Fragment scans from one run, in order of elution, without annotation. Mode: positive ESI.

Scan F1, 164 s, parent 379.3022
#m/z	norm. int.
145.0840	272
147.0843	191
149.1467	215
157.0740	247
159.0613	737
171.0589	406
200.0843	348
211.2093	216
215.0842	294
251.0903	756
253.1630	999
256.2092	209
291.9592	200
296.2563	269
309.1662	534
311.1784	268
334.0267	489
361.0271	218

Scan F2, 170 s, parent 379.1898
#m/z	norm. int.
145.0241	594
157.0309	751
169.0709	312
185.0961	652
187.1170	523
197.1421	710
227.0842	399
239.1036	401
241.2048	340
253.1894	999
293.2403	572
295.1978	532
298.0839	329
309.1705	978
332.1598	332
362.0170	539
363.2442	379
374.0547	421

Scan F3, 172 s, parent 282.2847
#m/z	norm. int.
128.1015	208
137.1385	299
149.0894	285
164.1156	215
177.1273	232
191.1079	384
193.8047	167
205.1734	160
221.1781	204
223.0529	167
240.1156	157
245.2294	342
246.2560	283
247.0294	575
248.2101	180
263.1470	175
263.9992	158
265.2603	999

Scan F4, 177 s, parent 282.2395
#m/z	norm. int.
107.0382	129
135.1742	159
146.9903	121
148.0374	234
149.1534	368
151.1356	186
163.1058	350
165.1038	184
170.0884	213
177.0063	153
237.0511	198
245.0965	177
247.2429	883
248.1777	175
263.1201	460
264.1755	271
264.9074	170
265.2445	999

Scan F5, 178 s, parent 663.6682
#m/z	norm. int.
336.1155	86
381.1469	88
476.1490	83
495.2747	340
496.2963	232
532.9283	82
551.2246	999
552.1458	375
552.4421	127
552.7153	201
584.3343	166
585.2723	99
599.8961	214
607.3142	707
608.3799	223
609.9907	93
617.6468	110
633.2462	89

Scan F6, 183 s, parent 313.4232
#m/z	norm. int.
107.0525	220
109.0275	217
109.9899	205
124.1360	249
145.0622	237
171.2123	267
215.1782	196
217.9053	160
239.1492	385
257.2662	435
266.2722	181
269.2585	325
276.0021	357
284.0845	202
284.7092	287
290.9906	351
295.0892	218
296.3026	999

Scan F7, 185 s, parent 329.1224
#m/z	norm. int.
111.1119	239
133.1460	111
198.8546	104
199.0506	362
227.1155	135
228.1158	243
231.0117	465
248.0379	504
259.0531	241
263.9283	273
267.9604	226
284.2303	196
292.9268	224
310.0030	167
311.2735	999
312.0703	214
313.0250	243
313.2526	137

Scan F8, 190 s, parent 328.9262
#m/z	norm. int.
133.0538	677
165.1468	519
193.9950	339
199.0043	999
211.0843	535
215.0533	393
219.2596	719
221.0529	393
231.0924	464
232.1158	342
235.0849	310
237.2715	367
283.2417	905
295.2093	345
295.9905	491
311.1169	839
313.1154	441
325.7094	378

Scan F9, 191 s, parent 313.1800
#m/z	norm. int.
109.0226	313
123.1251	265
137.1153	162
145.0025	174
151.0525	180
182.9277	313
192.0530	386
219.1532	744
221.0615	516
235.1160	157
253.2348	276
257.2714	209
272.0657	234
279.1781	280
279.8968	167
293.0376	740
295.1779	361
296.2230	999

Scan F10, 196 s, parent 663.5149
#m/z	norm. int.
495.2103	195
496.1726	117
551.2566	999
552.3469	387
591.6782	83
602.1019	75
607.2717	898
608.3915	401
609.3030	98
626.1204	86
629.0568	55
635.2750	93
644.1653	121
644.7721	56
645.2212	83
646.1636	72
647.3654	67
653.8344	82

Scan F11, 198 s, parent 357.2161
#m/z	norm. int.
113.1457	138
133.0527	999
151.0843	185
176.9398	477
188.8656	142
189.1183	197
225.0849	121
254.0845	157
257.1469	228
265.1813	427
269.0220	139
283.3051	209
330.1158	407
334.3344	142
337.2476	219
338.0981	418
339.1982	316
348.1466	287

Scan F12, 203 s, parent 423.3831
#m/z	norm. int.
149.0739	545
215.2627	477
233.1470	627
247.8660	585
286.2721	382
313.0569	533
321.9586	999
330.9915	820
332.0894	421
334.1783	666
351.8342	472
363.1467	543
380.0533	403
381.0674	760
393.2094	524
401.4594	405
406.3748	395
411.7254	454

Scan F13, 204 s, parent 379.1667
#m/z	norm. int.
157.0688	590
159.0794	858
171.1224	442
185.0597	608
195.0382	999
197.1028	692
224.2094	460
251.1133	482
253.1419	603
279.1914	491
291.0221	542
293.1557	442
332.0424	491
334.1447	673
348.1436	770
358.9608	452
361.0772	431
362.1040	459

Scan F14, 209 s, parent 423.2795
#m/z	norm. int.
195.1799	247
236.0219	201
261.9279	135
288.9291	187
298.8344	178
310.0796	504
325.1187	144
332.0844	164
334.0677	178
336.0132	999
349.1013	181
367.0219	191
377.0588	301
378.0655	379
404.0976	327
406.1505	354
406.7432	205
407.3698	213

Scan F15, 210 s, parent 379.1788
#m/z	norm. int.
159.0418	474
177.9284	134
187.0840	186
190.1469	147
197.1992	350
253.0900	307
292.0530	228
293.1156	151
295.2078	999
299.2719	243
306.1197	267
307.0955	232
318.3968	148
319.9692	410
323.2798	235
333.0115	192
334.1456	453
359.2857	283

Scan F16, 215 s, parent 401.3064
#m/z	norm. int.
133.1065	434
145.0138	234
177.0726	538
189.0994	261
195.0792	245
207.0822	281
215.0703	187
251.1704	672
295.1817	434
314.1465	180
319.1520	186
342.8042	168
357.1388	999
378.8825	339
383.3475	156
384.2158	178
385.0895	202
399.3171	158

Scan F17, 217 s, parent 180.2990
#m/z	norm. int.
137.8919	34
152.0695	999

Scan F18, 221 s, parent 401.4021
#m/z	norm. int.
133.0384	999
145.0843	306
163.0526	78
177.0655	255
188.9866	335
195.0670	339
206.8543	102
215.0675	123
251.1384	463
295.1779	296
313.1314	182
323.2413	90
339.1753	120
357.1296	354
358.1810	98
381.9496	113
383.1698	152
385.0508	131

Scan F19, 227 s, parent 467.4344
#m/z	norm. int.
249.8975	361
310.0218	631
332.8353	796
334.1525	486
336.0534	298
393.2122	432
402.1156	417
405.1171	322
409.2406	405
423.1302	594
430.1951	999
447.9226	311
448.2862	294
448.9431	314
450.1118	563
450.9913	405
451.9777	516
459.2409	417

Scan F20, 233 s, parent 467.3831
#m/z	norm. int.
272.9784	201
273.9282	168
324.0251	164
361.1584	265
368.3032	154
379.1962	481
380.0219	147
405.0916	315
421.0549	193
422.4591	207
423.2251	999
424.2007	404
430.0646	222
447.7405	197
448.1900	976
449.1987	231
450.1619	283
451.2151	202

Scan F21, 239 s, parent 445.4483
#m/z	norm. int.
133.0325	932
145.0300	260
177.0694	908
188.9839	689
195.0170	305
215.0520	738
221.0771	286
239.0667	601
251.0811	415
268.9563	189
283.0456	259
295.0897	579
318.1033	178
338.9992	217
357.1938	449
401.1702	999
426.1971	277
428.2528	181

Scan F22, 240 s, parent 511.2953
#m/z	norm. int.
242.9995	133
300.8345	170
335.1634	163
379.1526	253
410.8969	127
421.1860	132
423.1457	429
423.8034	144
448.1745	184
449.2088	320
467.1476	836
469.9686	143
476.1202	282
477.0844	210
488.3031	140
492.2401	999
493.1941	420
494.2305	251

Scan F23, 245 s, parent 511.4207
#m/z	norm. int.
224.9593	260
243.1161	117
244.8971	148
301.0843	288
335.1310	344
361.1468	119
379.2358	405
392.0557	109
447.7093	246
449.0830	249
450.1410	115
465.2405	226
467.1831	967
468.1886	493
469.2717	158
470.0287	163
492.1870	181
493.1849	999

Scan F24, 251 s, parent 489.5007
#m/z	norm. int.
145.0385	358
171.0606	402
177.0574	999
189.1005	397
195.0753	464
215.0799	514
221.0937	527
232.8706	235
239.0882	597
251.0391	333
283.1223	784
295.1169	949
339.0773	461
383.2290	414
401.2283	778
445.1898	854
446.1934	319
471.0971	429

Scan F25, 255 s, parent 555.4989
#m/z	norm. int.
229.0219	152
249.1154	66
287.1781	86
317.1807	81
379.1595	96
405.1015	206
449.3343	79
450.3030	213
455.3028	59
467.1201	200
469.0843	201
491.2231	75
493.2244	282
510.8021	99
511.0900	350
511.3245	999
512.2365	384
548.3969	129

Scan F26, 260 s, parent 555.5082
#m/z	norm. int.
217.1781	285
257.0219	316
270.1781	509
294.9282	295
335.0843	270
405.2281	502
423.1708	260
425.1299	999
425.4124	277
426.0228	407
441.6782	378
449.3199	325
467.9734	255
493.1179	258
511.2918	958
512.2377	382
524.3032	335
539.2314	371

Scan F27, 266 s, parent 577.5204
#m/z	norm. int.
177.0215	944
189.1181	482
215.1563	389
220.8584	345
239.1761	526
259.1461	274
283.1282	999
294.9707	434
327.2195	237
339.2199	833
340.1369	370
357.2603	434
383.1590	385
427.2597	427
445.2439	672
489.1564	940
533.2688	975
534.1143	448

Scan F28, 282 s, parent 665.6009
#m/z	norm. int.
215.0812	416
221.0895	354
239.1107	462
282.8358	381
283.2047	561
295.1110	321
327.1773	440
371.3128	387
496.1780	298
538.4280	296
551.3328	378
552.2542	453
577.1985	446
608.3354	830
618.3677	429
621.1085	445
621.3815	480
647.2838	999

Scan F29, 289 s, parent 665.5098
#m/z	norm. int.
215.0168	424
221.0316	470
352.8662	467
353.1615	455
358.9494	398
371.1781	430
383.1696	876
410.9280	408
489.2431	512
515.1158	544
552.2422	625
553.6196	422
577.2257	999
608.2646	991
609.3550	413
621.2184	722
648.0374	498
649.2572	575

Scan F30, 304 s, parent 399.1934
#m/z	norm. int.
133.0324	460
214.0851	263
239.1074	290
245.0217	273
253.2363	335
309.0531	242
325.1414	601
327.1463	297
340.9725	488
342.9283	346
352.0428	318
362.3322	331
368.2725	291
376.3038	242
380.1653	999
381.0621	685
382.0230	512
389.1784	374

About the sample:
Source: Fungi
Instrument: amaZon X
Preparation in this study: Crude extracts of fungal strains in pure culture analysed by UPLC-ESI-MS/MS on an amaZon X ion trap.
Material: crude extract of pure fungal culture
Setting: root endosphere isolate
Method: UPLC-ESI-MS/MS, amaZon X
Dataset: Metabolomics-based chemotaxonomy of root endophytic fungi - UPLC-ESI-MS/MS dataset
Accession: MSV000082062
